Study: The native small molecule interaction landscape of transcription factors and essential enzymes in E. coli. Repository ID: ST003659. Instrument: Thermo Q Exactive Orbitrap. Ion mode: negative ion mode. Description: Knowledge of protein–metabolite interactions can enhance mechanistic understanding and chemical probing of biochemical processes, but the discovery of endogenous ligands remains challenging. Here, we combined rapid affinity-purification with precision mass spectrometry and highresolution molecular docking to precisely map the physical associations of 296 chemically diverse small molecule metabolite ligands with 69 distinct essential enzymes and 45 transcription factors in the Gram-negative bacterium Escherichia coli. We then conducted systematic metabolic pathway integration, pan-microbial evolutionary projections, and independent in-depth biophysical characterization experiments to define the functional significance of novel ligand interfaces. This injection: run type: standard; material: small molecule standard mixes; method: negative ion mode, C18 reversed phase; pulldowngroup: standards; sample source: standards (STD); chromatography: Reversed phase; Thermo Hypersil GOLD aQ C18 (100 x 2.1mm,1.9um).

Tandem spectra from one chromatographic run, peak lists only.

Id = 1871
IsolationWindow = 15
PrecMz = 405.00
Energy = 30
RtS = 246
m/e        Relative
146.96     100
174.96     65
210.07     37
259.09     28
276.92     22
118.96     22
130.98     19
248.92     16
348.18     15
220.93     15
59.01      14
87.01      10
132.98     10
160.98     9
158.98     9
85.03      9
211.08     8
229.08     8
349.18     8
212.14     6
264.08     6
102.99     6
242.16     5
231.09     5
260.09     5
308.91     4
288.94     4
227.06     4
$$$$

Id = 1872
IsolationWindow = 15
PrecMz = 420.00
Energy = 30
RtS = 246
m/e        Relative
69.03      100
146.96     96
210.07     89
174.95     77
193.13     32
59.01      19
320.06     19
130.98     19
238.07     14
99.04      13
118.97     13
80.96      12
211.08     12
83.05      11
366.88     11
326.11     10
212.14     10
158.98     10
276.92     8
132.98     8
242.16     8
220.93     7
65.04      7
252.12     7
304.91     6
356.90     6
160.98     6
144.04     6
$$$$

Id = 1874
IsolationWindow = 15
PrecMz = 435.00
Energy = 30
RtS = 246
m/e        Relative
146.96     100
174.96     87
325.18     19
382.86     16
304.91     15
210.07     14
118.96     11
410.85     9
183.01     9
180.96     8
336.91     8
326.19     8
220.93     7
354.86     7
364.90     6
69.03      6
91.76      6
172.98     6
175.96     6
338.91     6
308.91     5
310.87     5
59.01      5
193.13     5
306.21     5
208.48     5
350.89     4
325.15     4
$$$$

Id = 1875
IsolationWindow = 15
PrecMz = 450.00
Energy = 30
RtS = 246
m/e        Relative
325.18     100
146.96     82
174.96     64
118.97     44
387.15     42
57.03      32
324.89     25
386.55     20
384.86     20
183.01     19
87.01      19
251.06     18
160.98     18
154.71     17
150.02     16
207.70     16
67.56      16
59.01      15
182.32     15
67.42      15
71.94      14
61.18      13
54.46      13
56.40      12
$$$$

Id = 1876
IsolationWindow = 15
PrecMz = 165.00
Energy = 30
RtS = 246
m/e        Relative
68.99      100
118.96     64
132.98     63
130.98     39
102.99     35
146.96     26
104.99     25
131.98     7
113.10     7
136.93     7
90.97      6
103.99     5
159.10     4
86.99      3
$$$$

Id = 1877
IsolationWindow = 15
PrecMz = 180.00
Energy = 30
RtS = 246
m/e        Relative
146.96     100
118.96     56
174.96     5
154.95     4
147.96     3
150.95     3
$$$$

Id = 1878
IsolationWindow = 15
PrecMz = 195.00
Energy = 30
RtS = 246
m/e        Relative
195.14     100
168.95     67
168.96     63
61.99      51
160.98     47
178.93     36
150.94     34
192.10     29
191.11     23
118.96     21
154.95     19
188.97     19
180.97     18
155.14     16
59.01      15
182.96     13
135.04     12
155.11     12
182.98     12
125.10     10
174.99     9
155.95     9
102.99     9
179.11     9
163.95     9
57.03      9
172.98     9
161.98     9
$$$$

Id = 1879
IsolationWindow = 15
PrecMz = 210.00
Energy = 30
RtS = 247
m/e        Relative
180.96     100
207.14     63
182.96     20
181.97     18
144.01     16
152.97     16
188.97     11
204.03     9
162.95     9
134.96     8
208.14     8
208.96     7
197.99     6
176.96     6
160.98     6
167.14     6
118.96     5
102.99     4
196.94     4
154.97     4
93.03      4
207.01     3
174.99     3
162.98     3
$$$$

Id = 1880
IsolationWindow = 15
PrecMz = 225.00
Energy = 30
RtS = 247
m/e        Relative
196.94     100
221.15     90
178.93     32
188.97     25
223.03     21
194.98     20
176.96     17
102.99     16
180.96     15
222.16     13
130.98     13
204.95     12
224.94     12
220.15     11
202.99     10
190.97     9
160.98     9
89.01      8
166.99     8
118.96     7
74.99      7
174.99     7
189.97     6
197.94     6
168.95     6
132.98     6
146.96     6
150.94     6
$$$$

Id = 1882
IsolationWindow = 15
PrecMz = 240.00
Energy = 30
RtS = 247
m/e        Relative
102.99     100
130.98     97
218.97     88
216.97     86
236.10     85
204.95     59
196.94     48
146.96     46
177.09     44
188.97     42
190.97     38
192.11     37
176.96     35
223.03     35
210.96     34
132.98     33
158.98     30
195.14     28
217.97     27
117.00     26
212.14     26
89.01      23
104.98     21
74.99      21
218.12     20
174.96     17
143.11     16
118.97     16
$$$$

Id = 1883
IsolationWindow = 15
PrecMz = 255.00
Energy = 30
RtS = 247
m/e        Relative
130.98     100
102.99     94
146.96     65
232.95     38
117.00     37
174.95     33
132.98     31
250.02     25
220.93     25
204.95     23
118.96     22
252.02     19
158.98     18
119.05     17
120.95     15
131.98     15
160.98     15
214.99     13
188.97     12
104.99     12
89.01      12
103.99     12
230.98     11
206.95     11
202.99     11
74.99      10
255.23     10
143.11     10
$$$$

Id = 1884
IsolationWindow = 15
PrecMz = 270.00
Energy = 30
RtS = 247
m/e        Relative
134.04     100
146.96     71
127.11     66
121.03     44
130.98     33
174.95     32
118.96     23
132.98     22
158.98     18
147.01     18
248.92     17
102.99     15
220.93     14
160.98     11
233.15     10
192.93     8
117.00     6
205.16     6
206.95     6
245.07     5
107.05     5
243.05     5
135.04     5
131.98     5
265.15     4
234.95     4
143.11     4
96.96      4
$$$$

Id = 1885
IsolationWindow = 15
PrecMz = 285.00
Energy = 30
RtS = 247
m/e        Relative
212.14     100
242.15     85
146.96     38
174.95     31
213.15     17
130.98     17
243.16     16
158.98     9
118.96     8
160.98     8
132.98     8
102.99     5
276.92     4
131.98     3
197.12     3
$$$$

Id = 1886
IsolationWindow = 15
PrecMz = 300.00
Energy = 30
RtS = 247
m/e        Relative
146.96     100
221.15     81
174.95     69
236.10     41
220.15     39
118.96     16
222.16     13
96.96      11
295.17     10
293.18     9
297.15     8
192.11     7
237.11     7
250.02     7
252.02     6
220.93     6
205.12     4
183.01     4
180.96     4
71.01      3
147.96     3
91.76      3
223.16     3
$$$$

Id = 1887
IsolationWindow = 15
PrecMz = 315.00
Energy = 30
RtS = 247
m/e        Relative
311.17     100
183.01     56
212.14     42
112.00     39
170.06     38
142.06     33
240.14     31
116.05     25
312.17     23
60.01      20
311.98     16
247.08     11
146.96     10
236.91     8
213.15     8
278.92     7
211.10     7
184.02     7
241.14     7
313.17     6
313.14     6
218.99     5
171.07     5
264.90     5
220.93     5
262.94     5
185.08     5
261.09     5
$$$$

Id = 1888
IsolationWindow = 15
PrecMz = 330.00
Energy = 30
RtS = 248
m/e        Relative
325.18     100
183.01     65
326.19     24
184.02     11
149.02     7
148.01     7
327.18     6
327.13     5
$$$$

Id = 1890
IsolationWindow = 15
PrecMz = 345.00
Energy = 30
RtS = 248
m/e        Relative
149.02     100
148.01     17
$$$$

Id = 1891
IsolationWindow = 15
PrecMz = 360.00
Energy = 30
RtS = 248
m/e        Relative
149.02     100
150.02     79
151.01     61
148.01     24
306.92     8
146.96     7
334.91     6
278.92     6
152.02     6
118.97     5
353.08     5
117.04     5
132.98     5
130.98     4
102.99     4
174.96     4
220.15     4
220.93     3
$$$$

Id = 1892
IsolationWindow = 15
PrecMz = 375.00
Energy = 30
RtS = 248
m/e        Relative
146.96     100
130.98     59
174.96     57
294.90     39
102.99     34
118.97     33
306.92     31
278.92     31
320.06     30
334.91     30
216.97     26
232.95     26
132.98     26
362.90     22
220.93     21
160.98     20
326.11     19
260.94     19
266.90     18
350.89     18
204.95     17
143.11     17
164.00     17
245.07     17
158.98     17
244.96     16
104.99     15
292.06     15
$$$$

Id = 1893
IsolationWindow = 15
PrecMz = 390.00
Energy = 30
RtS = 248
m/e        Relative
387.15     100
75.01      42
389.15     37
388.15     33
146.96     11
232.95     10
101.02     9
390.15     9
132.98     8
118.96     8
174.96     7
294.90     5
220.93     4
72.99      4
204.95     4
191.70     3
244.13     3
93.72      3
146.93     3
114.04     3
178.19     3
109.90     3
261.91     3
$$$$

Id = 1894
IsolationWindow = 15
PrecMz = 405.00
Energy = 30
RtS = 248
m/e        Relative
146.96     100
174.96     64
210.07     36
259.09     25
276.92     21
59.01      21
348.18     19
118.97     18
130.98     16
248.92     15
220.93     13
87.01      9
229.08     9
158.98     9
132.98     8
160.98     8
85.03      7
273.07     7
264.08     7
211.08     7
245.07     6
212.14     6
231.09     6
242.15     6
96.96      5
403.02     5
148.96     5
349.17     4
$$$$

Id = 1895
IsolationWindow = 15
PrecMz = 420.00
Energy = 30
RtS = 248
m/e        Relative
174.95     100
146.96     99
210.07     40
69.03      34
193.13     32
320.06     29
326.11     27
118.96     20
212.14     18
130.98     15
276.92     14
242.15     13
366.88     11
160.98     11
59.01      11
132.98     10
304.92     9
276.06     8
304.06     8
338.89     8
325.18     7
158.98     7
312.09     7
323.12     7
416.10     6
394.88     6
238.07     6
83.05      6
$$$$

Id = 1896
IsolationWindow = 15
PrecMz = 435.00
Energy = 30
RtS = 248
m/e        Relative
174.95     100
146.96     96
325.18     18
304.91     17
118.97     13
172.98     11
310.87     9
382.86     9
57.03      8
410.86     8
336.91     8
180.97     7
210.07     6
264.90     6
183.01     6
87.01      6
372.87     5
220.93     5
69.03      5
308.91     5
251.08     5
236.91     5
86.02      5
311.17     5
305.12     5
302.95     5
175.96     4
412.27     4
$$$$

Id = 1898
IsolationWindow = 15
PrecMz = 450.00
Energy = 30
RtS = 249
m/e        Relative
146.96     100
174.96     54
57.03      48
325.19     43
149.02     40
118.97     35
352.89     30
96.96      28
130.98     28
383.10     23
148.01     22
278.92     22
99.01      21
339.20     20
326.89     20
236.91     19
102.99     18
269.07     18
290.74     18
99.04      18
97.06      17
160.48     17
277.45     16
183.01     16
251.06     16
145.02     16
128.43     16
68.58      14
$$$$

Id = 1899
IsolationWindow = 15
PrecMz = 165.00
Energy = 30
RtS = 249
m/e        Relative
68.99      100
132.98     73
118.96     69
130.98     44
102.99     39
146.96     27
104.99     27
113.10     8
90.97      7
136.93     7
131.98     7
103.99     6
159.10     4
152.97     4
86.99      3
$$$$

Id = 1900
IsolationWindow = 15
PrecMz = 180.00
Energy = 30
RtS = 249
m/e        Relative
146.96     100
118.96     59
174.95     7
154.95     4
$$$$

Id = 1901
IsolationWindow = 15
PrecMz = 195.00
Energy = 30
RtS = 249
m/e        Relative
168.95     100
168.96     92
160.98     79
61.99      63
178.93     54
195.14     50
150.94     47
180.97     35
191.11     33
172.98     30
182.96     29
143.11     26
192.10     26
135.04     25
154.95     24
58.99      23
102.99     23
118.96     23
188.97     22
182.98     20
125.10     20
59.01      20
170.94     18
57.03      17
155.11     16
132.98     15
172.96     14
155.14     14
$$$$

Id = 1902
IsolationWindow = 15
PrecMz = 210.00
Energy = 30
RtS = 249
m/e        Relative
180.96     100
182.96     21
181.97     20
144.01     17
152.97     14
207.14     14
204.03     11
162.95     10
188.97     10
134.96     9
197.99     9
143.11     8
208.96     7
160.98     7
207.01     5
174.99     5
102.99     5
196.94     4
176.96     4
118.96     4
163.96     3
$$$$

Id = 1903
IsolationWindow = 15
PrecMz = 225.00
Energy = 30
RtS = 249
m/e        Relative
196.94     100
221.15     45
178.93     29
194.98     24
188.97     23
180.96     15
102.99     14
176.96     13
130.98     13
204.95     12
224.94     11
223.03     10
166.99     9
202.99     9
201.10     9
143.11     9
174.99     9
190.97     9
118.97     8
222.16     7
160.98     7
89.01      7
132.98     7
195.98     6
189.97     6
216.97     6
74.99      5
220.15     5
$$$$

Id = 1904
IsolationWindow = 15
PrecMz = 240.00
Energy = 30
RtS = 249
m/e        Relative
130.98     100
216.97     92
102.99     89
218.97     58
188.97     50
196.94     49
204.95     43
190.97     40
236.11     34
143.11     33
146.96     28
210.96     28
176.96     28
132.98     27
217.97     25
212.14     24
117.00     22
158.98     22
201.10     21
89.01      20
118.97     18
177.09     17
74.99      16
104.98     15
218.12     14
174.96     13
239.07     13
160.98     12
$$$$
